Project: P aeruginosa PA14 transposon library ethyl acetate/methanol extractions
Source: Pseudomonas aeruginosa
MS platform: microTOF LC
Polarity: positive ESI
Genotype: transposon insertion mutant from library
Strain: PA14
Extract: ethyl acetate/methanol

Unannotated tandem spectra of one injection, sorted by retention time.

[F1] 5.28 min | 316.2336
"159.0693","0.82"
"160.0760","0.15"
"162.0577","0.29"
"175.0626","0.46"
"176.0677","0.17"
"186.0885","0.12"
"188.0731","0.24"
"189.0789","0.11"
"298.2186","0.13"
"314.2141","1.00"

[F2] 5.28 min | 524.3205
"129.0555","0.19"
"169.0523","0.18"
"187.0586","0.13"
"211.1301","0.99"
"245.0981","0.26"
"263.0431","0.13"
"287.1151","0.13"
"357.1880","0.94"
"381.2617","1.00"
"409.1702","0.15"

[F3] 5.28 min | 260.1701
"146.0583","0.18"
"147.0681","0.32"
"157.0613","0.07"
"159.0683","0.07"
"175.0630","1.00"
"176.0618","0.11"
"186.0619","0.09"
"188.0751","0.24"
"242.1445","0.08"
"258.1474","0.13"

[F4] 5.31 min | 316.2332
"146.0610","0.14"
"159.0683","0.65"
"162.0561","0.14"
"172.0784","0.25"
"174.0557","0.11"
"175.0628","0.51"
"176.0704","0.17"
"186.0889","0.17"
"188.0734","0.16"
"314.2125","1.00"

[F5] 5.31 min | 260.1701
"130.0713","0.09"
"146.0611","0.28"
"147.0701","0.22"
"159.0771","0.08"
"175.0643","1.00"
"176.0712","0.12"
"184.0781","0.07"
"186.0536","0.10"
"187.0619","0.10"
"188.0723","0.07"

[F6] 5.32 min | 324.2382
"159.0683","0.22"
"172.0748","0.47"
"173.0821","0.12"
"184.0746","0.16"
"185.0814","0.15"
"186.0898","0.11"
"190.0344","0.10"
"198.0914","0.20"
"199.0969","0.10"
"324.2334","1.00"

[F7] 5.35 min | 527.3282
"153.1246","0.14"
"184.1044","0.13"
"211.1322","1.00"
"268.1815","0.12"
"314.0962","0.12"
"357.1913","0.33"
"358.1926","0.18"
"381.2659","0.36"
"383.1578","0.10"
"509.3485","0.11"

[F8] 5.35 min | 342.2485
"158.0601","0.32"
"159.0681","0.91"
"162.0546","0.29"
"172.0746","0.47"
"173.0779","0.35"
"183.0660","0.25"
"184.0734","0.40"
"186.0825","0.25"
"200.1073","0.37"
"340.2292","1.00"

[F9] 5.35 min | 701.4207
"239.1665","0.09"
"315.1077","0.44"
"316.1086","0.10"
"333.1199","0.08"
"409.2918","0.44"
"410.2946","0.33"
"503.2556","0.09"
"531.2812","0.07"
"555.3505","0.15"
"701.4102","1.00"

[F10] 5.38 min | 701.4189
"169.0463","0.06"
"185.0108","0.06"
"315.1050","0.41"
"316.1121","0.06"
"333.1129","0.06"
"409.2923","0.46"
"531.2744","0.10"
"555.3435","0.20"
"556.3715","0.06"
"701.4139","1.00"

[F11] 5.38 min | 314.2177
"146.0602","0.13"
"147.0660","0.10"
"172.0799","0.12"
"174.0557","0.14"
"175.0624","0.45"
"176.0638","0.11"
"188.0716","0.29"
"189.0796","0.10"
"312.2062","0.12"
"314.2133","1.00"

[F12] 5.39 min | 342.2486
"159.0688","1.00"
"160.0732","0.26"
"162.0556","0.37"
"172.0764","0.87"
"175.0657","0.47"
"186.0899","0.37"
"188.0690","0.25"
"199.1001","0.32"
"324.2336","0.60"
"340.2260","0.37"

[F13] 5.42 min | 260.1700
"146.0605","0.11"
"147.0671","0.11"
"148.0638","0.03"
"159.0661","0.05"
"175.0640","0.43"
"176.0677","0.15"
"186.0521","0.10"
"188.0723","0.09"
"258.1477","0.06"
"260.1662","1.00"

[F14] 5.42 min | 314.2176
"146.0607","0.13"
"147.0650","0.14"
"158.0588","0.14"
"159.0717","0.11"
"175.0617","0.43"
"186.0570","0.11"
"188.0724","0.34"
"202.0895","0.11"
"312.2236","0.18"
"314.2147","1.00"

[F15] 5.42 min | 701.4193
"169.0499","0.25"
"211.1344","0.23"
"315.1048","0.46"
"409.2930","1.00"
"410.3022","0.11"
"411.2917","0.09"
"503.2542","0.24"
"555.3591","0.18"
"556.3646","0.13"
"701.4106","0.94"

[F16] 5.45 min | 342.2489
"159.0693","0.98"
"162.0587","0.43"
"172.0753","1.00"
"175.0643","0.71"
"180.0787","0.20"
"184.0829","0.20"
"186.0840","0.26"
"200.1103","0.22"
"244.1353","0.21"
"324.2316","0.26"

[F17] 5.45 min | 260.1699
"144.0811","0.08"
"146.0600","0.18"
"147.0696","0.28"
"158.0641","0.09"
"159.0710","0.15"
"175.0635","1.00"
"176.0706","0.24"
"186.0577","0.22"
"188.0708","0.33"
"258.1464","0.08"

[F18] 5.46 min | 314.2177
"146.0630","0.13"
"147.0676","0.08"
"172.0791","0.10"
"174.0582","0.11"
"175.0637","0.44"
"176.0662","0.14"
"188.0711","0.23"
"189.0729","0.08"
"312.2307","0.15"
"314.2132","1.00"

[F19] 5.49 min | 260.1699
"146.0581","0.08"
"147.0688","0.07"
"159.0678","0.04"
"174.0569","0.03"
"175.0633","0.49"
"176.0650","0.12"
"186.0552","0.10"
"188.0705","0.09"
"258.1446","0.08"
"260.1669","1.00"

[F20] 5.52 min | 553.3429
"187.0593","0.12"
"211.1321","0.43"
"237.1425","0.08"
"331.1420","0.09"
"357.1897","1.00"
"358.1888","0.21"
"385.2183","0.09"
"407.2752","0.44"
"409.2955","0.27"
"553.3394","0.67"

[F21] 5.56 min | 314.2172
"146.0628","0.20"
"159.0673","0.13"
"174.0626","0.08"
"175.0636","0.52"
"186.0582","0.12"
"188.0729","0.30"
"202.0885","0.11"
"268.1711","0.07"
"312.1951","0.12"
"314.2125","1.00"

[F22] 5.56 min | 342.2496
"130.0643","0.09"
"159.0651","0.28"
"172.0786","0.11"
"175.0711","0.21"
"184.0714","0.09"
"185.0806","0.13"
"186.0907","0.11"
"188.0605","0.09"
"340.2377","0.20"
"342.2451","1.00"

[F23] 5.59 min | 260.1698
"133.0576","0.10"
"146.0607","0.13"
"147.0678","0.28"
"159.0689","0.27"
"175.0635","1.00"
"176.0656","0.60"
"186.0575","0.25"
"188.0723","0.30"
"189.0720","0.24"
"258.1459","0.33"

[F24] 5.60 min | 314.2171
"146.0615","0.48"
"159.0674","0.19"
"161.0485","0.14"
"174.0589","0.49"
"175.0646","1.00"
"176.0626","0.27"
"188.0716","0.89"
"200.0702","0.18"
"202.0944","0.22"
"312.1999","0.20"

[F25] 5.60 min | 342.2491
"95.0863","0.55"
"109.0979","0.53"
"148.0639","0.42"
"159.0720","1.00"
"160.0793","0.48"
"162.0575","0.50"
"172.0699","0.73"
"175.0593","0.87"
"216.0957","0.52"
"324.2531","0.55"

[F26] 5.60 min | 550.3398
"85.0316","0.22"
"137.1285","0.29"
"187.0589","0.38"
"211.1264","0.60"
"264.0428","0.26"
"317.1419","0.38"
"357.1910","0.33"
"383.2027","0.22"
"407.2766","1.00"
"409.1616","0.36"

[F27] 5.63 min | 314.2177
"146.0642","0.14"
"147.0675","0.07"
"174.0543","0.10"
"175.0630","0.31"
"176.0724","0.06"
"186.0567","0.25"
"188.0717","0.21"
"189.0664","0.08"
"312.1930","0.08"
"314.2140","1.00"

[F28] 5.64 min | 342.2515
"153.1399","0.50"
"162.0561","0.50"
"174.0567","1.00"
"175.0674","0.49"
"176.0686","0.76"
"184.0779","0.79"
"198.0937","0.52"
"200.0993","0.79"
"256.0458","0.49"
"340.2303","0.85"

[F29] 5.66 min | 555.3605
"169.0481","0.13"
"211.1320","0.69"
"239.1604","0.31"
"357.1894","0.83"
"358.1892","0.12"
"385.2194","0.41"
"386.2268","0.14"
"409.2937","1.00"
"410.2942","0.26"
"553.3476","0.12"

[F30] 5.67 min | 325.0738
"127.0433","0.13"
"146.0268","0.41"
"165.0772","0.14"
"172.0439","0.60"
"180.0497","0.42"
"184.0821","0.54"
"185.0872","0.17"
"190.0354","1.00"
"203.0249","0.19"
"273.1389","0.31"

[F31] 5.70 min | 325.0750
"146.0300","0.69"
"147.0264","0.18"
"159.0707","0.45"
"172.0414","0.34"
"180.0488","0.16"
"184.0796","0.17"
"185.0847","0.12"
"190.0352","1.00"
"192.0336","0.25"
"273.1323","0.23"

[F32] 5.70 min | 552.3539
"93.0710","0.09"
"177.0044","0.12"
"199.1669","0.10"
"211.1320","0.52"
"239.1524","0.10"
"357.1912","0.65"
"358.1998","0.10"
"385.2188","0.12"
"409.2885","1.00"
"535.3287","0.12"

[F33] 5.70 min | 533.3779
"83.0903","0.14"
"125.0968","0.15"
"135.1177","0.29"
"153.1280","1.00"
"154.1306","0.27"
"163.1485","0.71"
"171.1366","0.51"
"181.1614","0.95"
"199.1686","0.28"
"531.3846","0.25"

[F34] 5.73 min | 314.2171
"146.0588","0.30"
"159.0727","0.32"
"162.0529","0.17"
"175.0640","1.00"
"186.0571","0.36"
"188.0694","0.50"
"189.0780","0.31"
"200.0723","0.40"
"201.0806","0.23"
"312.1971","0.43"

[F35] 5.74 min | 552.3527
"151.0334","0.14"
"169.0480","0.14"
"211.1293","0.32"
"221.0994","0.14"
"239.1588","0.39"
"251.0928","0.15"
"313.0952","0.22"
"357.1913","0.72"
"385.2240","0.41"
"409.2932","1.00"

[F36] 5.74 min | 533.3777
"135.1176","0.16"
"153.1278","1.00"
"154.1308","0.16"
"163.1505","0.42"
"164.1474","0.06"
"171.1389","0.27"
"181.1613","0.41"
"182.1588","0.08"
"199.1712","0.38"
"531.3910","0.21"

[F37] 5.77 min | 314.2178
"146.0629","0.33"
"159.0654","0.29"
"174.0568","0.38"
"175.0647","1.00"
"176.0694","0.32"
"186.0525","0.23"
"188.0701","0.56"
"189.0747","0.14"
"200.0634","0.14"
"312.2003","0.16"

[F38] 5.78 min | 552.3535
"85.0315","0.25"
"187.0522","0.12"
"211.1298","0.79"
"239.1654","0.18"
"313.1021","0.19"
"357.1888","0.88"
"385.2161","0.54"
"409.2909","1.00"
"461.2962","0.14"
"535.3303","0.11"

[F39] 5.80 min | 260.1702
"146.0593","0.39"
"147.0666","0.20"
"158.1175","0.12"
"175.0651","1.00"
"176.0710","0.13"
"177.0720","0.11"
"186.0527","0.36"
"188.0662","0.37"
"190.0758","0.14"
"258.1512","0.22"

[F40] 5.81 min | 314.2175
"146.0621","0.12"
"172.0865","0.11"
"175.0626","0.28"
"186.0522","0.09"
"188.0720","0.21"
"189.0754","0.06"
"198.0939","0.11"
"202.0874","0.09"
"228.1013","0.07"
"314.2149","1.00"

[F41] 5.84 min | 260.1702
"146.0603","0.30"
"147.0685","0.27"
"159.0677","0.28"
"175.0632","1.00"
"176.0694","0.13"
"184.0780","0.08"
"187.0648","0.09"
"188.0747","0.36"
"189.0752","0.09"
"258.1461","0.10"

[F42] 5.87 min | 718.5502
"150.0171","0.08"
"177.1571","0.09"
"227.1207","0.09"
"239.2277","0.16"
"240.2344","0.12"
"308.3040","0.21"
"339.2800","0.11"
"575.4949","0.33"
"577.5166","1.00"
"578.5172","0.27"

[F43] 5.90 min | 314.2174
"146.0565","0.36"
"147.0728","0.30"
"159.0648","0.24"
"160.0751","0.17"
"174.0587","0.56"
"175.0628","1.00"
"186.0551","0.75"
"188.0711","0.46"
"250.8002","0.21"
"312.1914","0.32"

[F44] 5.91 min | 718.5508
"81.0726","0.10"
"123.1157","0.13"
"239.2390","0.26"
"282.2780","0.11"
"314.2679","0.16"
"339.2825","0.10"
"575.5066","0.34"
"577.5205","1.00"
"578.5247","0.49"
"579.5280","0.13"

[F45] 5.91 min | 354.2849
"131.0035","0.07"
"131.0545","0.06"
"133.0688","0.05"
"172.0775","0.09"
"184.0695","0.07"
"228.1399","0.07"
"256.1685","0.07"
"325.3214","0.05"
"352.2701","0.11"
"354.2809","1.00"

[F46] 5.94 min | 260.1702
"146.0633","0.23"
"147.0678","0.17"
"148.0775","0.15"
"159.0653","0.12"
"175.0630","1.00"
"176.0667","0.20"
"186.0596","0.17"
"188.0709","0.25"
"200.1081","0.10"
"258.1477","0.13"

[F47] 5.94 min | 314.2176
"146.0599","0.22"
"174.0567","0.38"
"175.0636","1.00"
"176.0740","0.16"
"186.0546","0.17"
"188.0739","0.17"
"189.0815","0.12"
"201.1373","0.12"
"214.0836","0.14"
"216.1044","0.19"

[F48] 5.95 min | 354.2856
"97.0601","0.42"
"111.1174","0.40"
"125.0965","0.57"
"142.1137","0.49"
"151.1193","0.54"
"172.0735","1.00"
"186.0894","0.78"
"233.2315","0.44"
"235.2411","0.40"
"352.2555","0.89"

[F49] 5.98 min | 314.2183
"146.0559","0.62"
"174.0588","0.45"
"175.0632","0.74"
"176.0681","0.25"
"186.0560","1.00"
"188.0721","0.86"
"189.0784","0.32"
"200.0697","0.47"
"214.0759","0.22"
"312.1927","0.26"

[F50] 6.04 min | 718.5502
"153.1244","0.07"
"265.2524","0.15"
"270.1785","0.09"
"282.2791","0.11"
"308.3126","0.08"
"339.2819","0.13"
"575.5005","0.31"
"576.4899","0.08"
"577.5131","1.00"
"578.5231","0.37"

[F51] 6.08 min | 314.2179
"128.9323","0.10"
"159.0645","0.13"
"174.0568","0.17"
"175.0658","0.40"
"176.0695","0.09"
"186.0537","0.15"
"187.0560","0.10"
"188.0693","0.29"
"189.0751","0.12"
"314.2143","1.00"

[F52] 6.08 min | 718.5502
"146.0308","0.09"
"239.2346","0.21"
"265.2479","0.11"
"280.2655","0.13"
"282.2819","0.19"
"308.2860","0.10"
"575.5028","0.21"
"576.5061","0.18"
"577.5189","1.00"
"578.5209","0.59"

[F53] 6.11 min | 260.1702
"146.0565","0.34"
"147.0671","0.37"
"159.0728","0.14"
"161.0727","0.11"
"175.0635","1.00"
"176.0660","0.16"
"186.0563","0.69"
"188.0727","0.42"
"189.0763","0.11"
"258.1474","0.24"

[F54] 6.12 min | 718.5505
"109.1045","0.19"
"221.2229","0.16"
"239.2355","0.21"
"265.2472","0.21"
"280.2690","0.23"
"575.5048","0.50"
"576.4994","0.14"
"577.5204","1.00"
"578.5259","0.34"
"579.5289","0.13"

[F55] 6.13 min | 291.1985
"159.0728","0.10"
"172.0741","0.08"
"175.0661","0.46"
"176.0683","0.27"
"188.0734","0.11"
"189.0757","0.38"
"190.0808","0.12"
"204.1411","0.08"
"288.1978","0.55"
"289.2016","1.00"

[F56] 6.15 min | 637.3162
"147.1192","0.11"
"239.0490","0.26"
"260.1714","0.15"
"337.0214","0.38"
"393.0906","0.59"
"525.1859","0.39"
"526.1884","0.12"
"581.2420","1.00"
"582.2377","0.18"
"637.3085","0.20"

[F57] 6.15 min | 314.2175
"93.0525","0.22"
"146.0619","0.55"
"147.0693","0.24"
"175.0638","1.00"
"186.0559","0.46"
"188.0741","0.70"
"189.0771","0.29"
"192.0671","0.26"
"200.0726","0.19"
"312.1956","0.38"

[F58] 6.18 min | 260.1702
"146.0619","0.25"
"147.0657","0.40"
"148.0713","0.11"
"160.0745","0.10"
"172.0778","0.13"
"175.0634","1.00"
"176.0701","0.13"
"188.0707","0.19"
"190.0815","0.12"
"258.1551","0.17"

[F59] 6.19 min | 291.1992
"146.0616","0.10"
"147.0687","0.09"
"162.0527","0.15"
"172.0695","0.09"
"175.0638","0.32"
"176.0723","0.17"
"182.0855","0.09"
"188.0685","0.11"
"288.1987","1.00"
"289.2004","0.39"

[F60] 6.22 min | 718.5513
"151.1428","0.12"
"239.2321","0.12"
"265.2554","0.15"
"313.2756","0.09"
"339.2888","0.10"
"525.7546","0.07"
"575.4920","0.28"
"576.4965","0.13"
"577.5241","1.00"
"578.5247","0.46"

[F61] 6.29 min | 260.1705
"146.0596","0.10"
"147.0682","0.22"
"159.0676","0.07"
"170.0773","0.06"
"175.0658","1.00"
"176.0680","0.08"
"186.0596","0.11"
"188.0707","0.19"
"189.0802","0.09"
"258.1573","0.08"

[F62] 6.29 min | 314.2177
"93.0709","0.30"
"132.0465","0.23"
"147.0713","0.67"
"158.0615","0.25"
"174.0602","0.37"
"175.0671","0.66"
"188.0734","1.00"
"189.0830","0.23"
"202.0880","0.52"
"312.2025","0.23"

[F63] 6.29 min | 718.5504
"123.1257","0.09"
"280.2780","0.11"
"282.2731","0.10"
"308.2974","0.10"
"309.2967","0.11"
"313.2693","0.17"
"575.5039","0.66"
"576.5099","0.14"
"577.5201","1.00"
"578.5262","0.60"

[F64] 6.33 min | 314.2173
"146.0634","0.42"
"159.0725","0.21"
"175.0603","0.66"
"176.0639","0.23"
"186.0492","0.38"
"188.0732","1.00"
"189.0782","0.21"
"202.0894","0.43"
"203.0856","0.25"
"217.1177","0.26"

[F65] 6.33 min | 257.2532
"81.0761","0.13"
"146.0574","0.18"
"147.0725","0.12"
"175.0639","1.00"
"176.0724","0.14"
"184.0845","0.12"
"186.0565","0.32"
"187.0569","0.31"
"188.0708","0.29"
"252.7720","0.19"

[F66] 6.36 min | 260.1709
"130.0711","0.14"
"146.0639","0.15"
"147.0699","0.17"
"162.0527","0.14"
"172.0779","0.11"
"175.0624","1.00"
"176.0689","0.14"
"186.0586","0.17"
"188.0719","0.23"
"258.1524","0.14"

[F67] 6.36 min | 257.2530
"67.0556","0.19"
"133.0465","0.14"
"146.0616","0.39"
"147.0645","0.17"
"159.0725","0.15"
"175.0635","0.98"
"186.0541","1.00"
"187.0575","0.16"
"188.0717","0.26"
"202.0877","0.17"

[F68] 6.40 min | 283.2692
"93.0584","0.12"
"146.0615","0.17"
"156.0880","0.10"
"175.0594","0.35"
"176.0697","0.11"
"185.0911","0.08"
"186.0565","1.00"
"200.0685","0.10"
"201.0722","0.11"
"250.1238","0.08"

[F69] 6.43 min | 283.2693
"83.0855","0.08"
"146.0604","0.45"
"160.0788","0.08"
"168.0795","0.08"
"174.0586","0.15"
"175.0659","0.36"
"184.0775","0.08"
"186.0546","1.00"
"188.0695","0.39"
"200.0665","0.09"

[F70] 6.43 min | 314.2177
"146.0600","0.76"
"147.0646","0.36"
"159.0643","0.66"
"174.0569","0.73"
"175.0640","1.00"
"186.0562","0.49"
"188.0712","0.76"
"189.0739","0.79"
"198.0934","0.38"
"312.2356","0.38"

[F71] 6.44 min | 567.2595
"81.0703","0.12"
"247.2416","0.15"
"265.2518","0.25"
"294.0629","1.00"
"295.0638","0.15"
"296.0720","0.18"
"312.0797","0.15"
"314.2077","0.12"
"368.3539","0.17"
"369.3585","0.12"

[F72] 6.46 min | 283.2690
"83.0507","0.07"
"159.0726","0.11"
"160.0791","0.07"
"175.0624","0.20"
"177.0719","0.07"
"186.0560","1.00"
"188.0756","0.08"
"191.1757","0.08"
"202.0843","0.07"
"205.1986","0.07"

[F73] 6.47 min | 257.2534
"147.0726","0.23"
"172.0780","0.20"
"174.0737","0.15"
"175.0634","1.00"
"184.0865","0.16"
"186.0562","0.63"
"187.0918","0.13"
"188.0719","0.44"
"189.0664","0.16"
"198.1144","0.15"

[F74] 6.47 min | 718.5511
"95.0894","0.06"
"239.2435","0.06"
"265.2539","0.11"
"282.2862","0.06"
"575.5014","0.35"
"576.5057","0.10"
"577.5185","1.00"
"578.5225","0.42"
"579.5184","0.07"
"580.5463","0.06"

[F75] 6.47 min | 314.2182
"133.0539","0.23"
"147.0648","0.75"
"175.0629","1.00"
"188.0737","0.48"
"190.0845","0.23"
"203.0858","0.28"
"214.0855","0.23"
"229.1034","0.28"
"246.1080","0.23"
"312.1891","0.83"

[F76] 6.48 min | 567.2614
"97.1042","0.06"
"219.2173","0.07"
"247.2467","0.17"
"253.0357","0.07"
"265.2560","0.16"
"286.1761","0.07"
"294.0618","1.00"
"295.0672","0.20"
"368.3573","0.21"
"517.2404","0.07"

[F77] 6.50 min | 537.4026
"163.0526","0.04"
"172.1284","0.04"
"175.1520","0.05"
"227.1686","0.04"
"244.1822","0.05"
"260.1667","0.06"
"314.2200","0.04"
"338.1726","0.05"
"496.2869","0.05"
"537.3948","1.00"

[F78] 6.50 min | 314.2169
"146.0587","0.10"
"159.0710","0.18"
"172.0779","0.10"
"174.0585","0.16"
"175.0600","0.44"
"176.0661","0.14"
"186.0539","0.16"
"188.0748","0.08"
"210.0943","0.08"
"314.2138","1.00"

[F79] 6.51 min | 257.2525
"146.0603","0.23"
"147.0656","0.11"
"158.0721","0.11"
"171.1013","0.12"
"175.0622","1.00"
"176.0772","0.21"
"186.0590","0.33"
"188.0709","0.60"
"200.0725","0.15"
"204.1047","0.16"

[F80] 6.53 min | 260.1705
"146.0612","0.32"
"147.0700","0.38"
"159.0716","0.10"
"175.0640","1.00"
"176.0724","0.29"
"186.0616","0.32"
"188.0710","0.27"
"189.0753","0.20"
"202.0970","0.12"
"258.1582","0.19"

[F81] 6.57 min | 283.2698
"125.0966","0.08"
"130.0712","0.07"
"146.0579","0.06"
"147.0726","0.08"
"174.0628","0.14"
"175.0639","0.22"
"186.0552","1.00"
"187.0561","0.06"
"188.0687","0.20"
"202.0788","0.09"

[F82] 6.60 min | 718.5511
"83.0856","0.13"
"239.2369","0.22"
"266.2531","0.20"
"282.2829","0.19"
"339.2879","0.18"
"575.4980","0.34"
"576.4959","0.18"
"577.5177","1.00"
"578.5201","0.47"
"579.5255","0.15"

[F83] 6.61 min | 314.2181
"146.0655","0.12"
"172.0696","0.11"
"174.0551","0.15"
"175.0643","0.52"
"176.0699","0.09"
"184.0692","0.10"
"188.0679","0.12"
"202.0833","0.09"
"312.2290","0.10"
"314.2139","1.00"

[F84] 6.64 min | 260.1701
"146.0559","0.12"
"147.0694","0.24"
"159.0662","0.04"
"175.0612","0.64"
"176.0611","0.05"
"186.0569","0.07"
"188.0766","0.07"
"189.0784","0.05"
"258.1483","0.09"
"260.1661","1.00"

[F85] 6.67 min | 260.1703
"146.0589","0.16"
"147.0686","0.23"
"159.0711","0.17"
"162.0557","0.11"
"172.0783","0.09"
"175.0645","1.00"
"176.0670","0.16"
"186.0561","0.28"
"188.0680","0.23"
"258.1535","0.17"

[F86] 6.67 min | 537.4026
"199.0732","0.42"
"256.1687","0.30"
"258.1557","1.00"
"260.1526","0.32"
"286.1915","0.29"
"287.1911","0.32"
"369.2159","0.30"
"370.1934","0.25"
"429.3507","0.47"

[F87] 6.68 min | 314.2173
"132.0751","0.08"
"146.0598","0.20"
"147.0651","0.12"
"158.0616","0.08"
"175.0625","0.42"
"186.0548","0.17"
"188.0733","0.14"
"198.0901","0.11"
"200.0756","0.18"
"314.2141","1.00"

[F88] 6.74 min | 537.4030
"258.1513","0.04"
"260.1654","0.05"
"270.1763","0.07"
"314.2084","0.05"
"369.1978","0.06"
"537.3958","1.00"

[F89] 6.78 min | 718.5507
"239.2409","0.26"
"265.2561","0.22"
"282.2841","0.20"
"313.2785","0.13"
"339.2895","0.10"
"575.5057","0.21"
"576.5038","0.15"
"577.5237","1.00"
"578.5212","0.49"
"579.5302","0.09"

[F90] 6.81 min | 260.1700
"130.0663","0.11"
"146.0599","0.24"
"147.0674","0.25"
"162.0535","0.10"
"172.0731","0.13"
"175.0639","1.00"
"176.0722","0.12"
"186.0557","0.27"
"188.0687","0.22"
"258.1508","0.11"

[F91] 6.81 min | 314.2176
"147.0687","0.20"
"174.0614","0.15"
"175.0623","0.58"
"186.0561","0.33"
"188.0679","0.19"
"189.0798","0.12"
"200.0704","0.12"
"203.2047","0.10"
"312.1983","0.19"
"314.2138","1.00"

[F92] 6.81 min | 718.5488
"95.0865","0.12"
"239.2338","0.10"
"265.2566","0.09"
"282.2867","0.11"
"308.2863","0.11"
"339.2857","0.09"
"575.4982","0.28"
"576.4918","0.11"
"577.5190","1.00"
"578.5234","0.23"

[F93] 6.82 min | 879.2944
"116.0505","0.03"
"172.1172","0.23"
"173.1254","0.05"
"286.0327","0.06"
"288.0367","0.04"
"365.1551","0.03"
"471.1039","1.00"
"472.1092","0.14"
"473.0988","0.42"
"474.1021","0.07"

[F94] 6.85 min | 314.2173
"146.0638","0.35"
"147.0650","0.30"
"174.0556","0.42"
"175.0628","0.97"
"176.0685","0.29"
"184.1040","0.22"
"188.0768","1.00"
"191.0790","0.25"
"296.1935","0.26"
"312.2021","0.33"

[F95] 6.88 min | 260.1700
"130.0712","0.13"
"146.0554","0.14"
"147.0690","0.29"
"148.0752","0.08"
"159.0646","0.14"
"174.0569","0.10"
"175.0621","1.00"
"186.0552","0.20"
"188.0730","0.19"
"258.1443","0.14"

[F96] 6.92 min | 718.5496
"97.1042","0.11"
"155.1817","0.09"
"237.0828","0.09"
"239.2359","0.19"
"265.2465","0.24"
"308.2932","0.13"
"575.4998","0.34"
"576.5168","0.16"
"577.5140","1.00"
"578.5219","0.40"

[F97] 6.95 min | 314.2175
"146.0659","0.54"
"150.0245","0.19"
"159.0686","0.32"
"174.0535","0.33"
"175.0638","1.00"
"176.0661","0.43"
"186.0548","0.46"
"188.0691","0.29"
"199.0637","0.18"
"210.0939","0.21"

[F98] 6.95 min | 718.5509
"123.1173","0.13"
"239.2374","0.16"
"265.2450","0.12"
"282.2895","0.07"
"308.2897","0.10"
"575.4946","0.22"
"576.5073","0.21"
"577.5196","1.00"
"578.5208","0.29"
"579.5311","0.19"

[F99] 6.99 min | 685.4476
"168.0146","0.33"
"286.1777","0.18"
"288.1976","0.21"
"333.0683","0.20"
"335.0750","0.17"
"351.0763","0.35"
"424.7815","0.17"
"643.2954","1.00"
"644.3051","0.40"
"645.3268","0.20"

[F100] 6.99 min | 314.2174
"146.0625","0.21"
"174.0633","0.11"
"175.0657","0.49"
"176.0695","0.17"
"186.0576","0.16"
"188.0718","0.33"
"189.0771","0.08"
"202.0902","0.08"
"312.2021","0.11"
"314.2132","1.00"
